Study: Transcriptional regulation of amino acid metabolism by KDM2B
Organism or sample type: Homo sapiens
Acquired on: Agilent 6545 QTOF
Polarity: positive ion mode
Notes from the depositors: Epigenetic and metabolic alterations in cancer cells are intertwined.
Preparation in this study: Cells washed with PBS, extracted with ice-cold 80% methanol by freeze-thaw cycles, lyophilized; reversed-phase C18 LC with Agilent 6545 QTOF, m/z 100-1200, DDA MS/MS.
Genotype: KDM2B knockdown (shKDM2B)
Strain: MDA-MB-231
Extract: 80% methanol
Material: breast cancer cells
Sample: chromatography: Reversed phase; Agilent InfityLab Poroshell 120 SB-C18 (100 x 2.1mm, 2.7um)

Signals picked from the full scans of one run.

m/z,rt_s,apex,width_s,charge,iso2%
245.1932,799,4.7e5,6,-,-
442.2061,799,3.4e5,4,1,-
165.1269,800,6.1e5,6,-,-
214.0889,800,4.6e5,38,-,-
206.1899,800,2.2e5,6,-,-
262.2007,800,2.1e5,8,-,-
313.1786,800,1.8e5,4,-,-
223.0629,801,1.2e6,27,-,-
256.1901,802,1.7e5,3,-,-
246.1693,802,2.8e5,13,-,-
229.1430,802,2.7e5,5,-,-
167.1063,802,1.8e5,5,-,-
853.5258,803,7.0e5,5,1,17
320.2058,803,2.3e5,13,-,-
267.1947,803,1.9e5,6,-,-
233.1740,803,1.7e5,5,-,-
841.4811,804,9.5e5,5,1,35
86.0969,804,1.7e5,4,-,-
237.0785,804,1.7e5,23,-,-
163.1114,805,2.7e5,4,-,-
153.1271,805,5.3e5,6,1,-
188.1642,805,2.7e5,4,-,-
224.0619,805,1.9e5,21,-,-
314.3040,806,6.9e5,6,-,-
167.1427,806,2.1e5,3,-,-
242.2109,807,5.4e5,5,-,-
240.1949,807,3.4e5,6,-,-
258.1696,807,3.3e5,3,-,-
277.1792,808,2.2e5,6,-,-
169.1220,808,2.1e5,38,-,-
177.1383,809,2.1e5,54,-,-
86.0605,809,1.8e5,13,-,-
127.0725,809,1.7e5,6,-,-
310.2002,810,1.9e5,9,-,-
286.2009,810,1.8e5,8,-,-
217.1215,811,1.4e6,8,1,-
219.1373,811,9.2e5,5,1,-
236.1638,811,6.6e5,3,-,-
268.1533,811,3.8e5,6,-,-
264.1953,811,2.7e5,5,-,-
